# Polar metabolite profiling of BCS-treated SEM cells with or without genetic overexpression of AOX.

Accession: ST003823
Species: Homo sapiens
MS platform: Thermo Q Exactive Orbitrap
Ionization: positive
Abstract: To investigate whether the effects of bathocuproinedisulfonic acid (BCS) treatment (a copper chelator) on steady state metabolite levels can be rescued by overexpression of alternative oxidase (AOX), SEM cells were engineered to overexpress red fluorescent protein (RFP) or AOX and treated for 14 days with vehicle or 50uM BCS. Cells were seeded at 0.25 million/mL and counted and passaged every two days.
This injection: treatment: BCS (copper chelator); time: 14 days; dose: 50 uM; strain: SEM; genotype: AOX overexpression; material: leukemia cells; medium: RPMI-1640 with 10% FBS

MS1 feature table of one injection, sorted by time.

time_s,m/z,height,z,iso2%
536,449.049,9.8e4,-,-
536,409.074,9.7e4,-,-
536,168.122,8.0e4,-,-
536,460.018,6.9e4,-,-
536,240.107,6.8e4,-,-
536,96.044,6.4e4,-,-
538,278.086,5.7e5,-,-
538,523.046,3.9e5,-,-
538,398.030,3.2e5,-,-
538,208.045,2.8e5,-,-
538,333.104,2.8e5,-,-
538,389.009,2.6e5,-,-
538,430.106,2.2e5,-,-
538,98.984,1.9e5,-,-
538,273.018,1.7e5,-,-
538,127.019,1.4e5,-,-
538,861.105,1.4e5,-,-
538,144.029,1.3e5,-,-
538,293.040,1.2e5,-,-
538,419.108,1.2e5,-,-
538,439.032,1.1e5,-,-
538,101.016,9.1e4,-,-
538,316.058,8.5e4,-,-
538,393.289,8.0e4,-,-
538,189.050,6.2e4,-,-
538,73.065,6.1e4,-,-
538,139.018,6.1e4,-,-
539,156.029,4.5e5,-,-
539,773.068,4.2e5,-,-
539,173.055,3.5e5,-,-
539,333.568,3.1e5,-,-
539,275.087,2.8e5,-,-
539,387.034,2.6e5,-,-
539,736.095,2.4e5,-,-
539,144.040,2.4e5,-,-
539,322.075,2.0e5,-,-
539,108.011,2.0e5,-,-
539,128.034,2.0e5,-,-
539,284.096,1.6e5,-,-
539,294.081,1.6e5,-,-
539,775.064,1.2e5,-,-
539,143.048,1.1e5,-,-
539,307.064,9.3e4,-,-
539,377.986,8.6e4,-,-
539,155.014,6.8e4,-,-
539,121.068,6.4e4,-,-
541,144.982,5.5e5,-,-
541,414.058,4.2e5,-,-
541,501.065,4.0e5,1,-
541,351.054,3.9e5,-,-
541,167.048,3.7e5,-,-
541,146.980,2.4e5,-,-
541,214.995,2.3e5,-,-
541,626.074,1.9e5,-,-
541,405.206,1.7e5,-,-
541,253.032,1.7e5,-,-
541,215.066,1.6e5,-,-
541,127.021,1.5e5,-,-
541,222.097,1.2e5,-,-
541,437.090,9.7e4,-,-
541,458.084,8.6e4,-,-
541,140.034,8.4e4,-,-
541,324.022,7.5e4,-,-
541,415.077,7.4e4,-,-
541,384.075,7.3e4,-,-
541,274.103,7.0e4,-,-
542,85.028,5.8e5,-,-
542,363.060,4.4e5,-,-
542,146.044,3.5e5,-,-
542,168.011,3.2e5,-,-
542,611.080,2.9e5,-,-
542,240.047,2.0e5,-,-
542,115.039,1.8e5,-,-
542,476.068,1.7e5,-,-
542,310.038,1.7e5,-,-
542,195.052,1.4e5,-,-
542,366.065,9.4e4,-,-
542,124.039,8.8e4,-,-
542,131.033,8.1e4,-,-
542,304.065,6.2e4,-,-
542,192.086,6.0e4,-,-
544,485.073,2.3e5,-,-
544,500.054,1.5e5,-,-
544,487.073,1.5e5,-,-
544,154.049,1.2e5,-,-
545,218.065,2.9e5,-,-
545,97.028,2.8e5,-,-
545,177.047,2.8e5,-,-
545,350.070,2.0e5,-,-
545,305.057,1.7e5,-,-
545,112.022,1.5e5,-,-
545,258.519,1.4e5,-,-
545,178.070,1.3e5,-,-
545,260.075,9.1e4,-,-
545,431.064,8.5e4,-,-
545,261.059,7.2e4,-,-
547,206.065,4.6e5,-,-
547,374.128,3.1e5,-,-
547,386.090,3.0e5,-,-
547,203.066,2.7e5,-,-
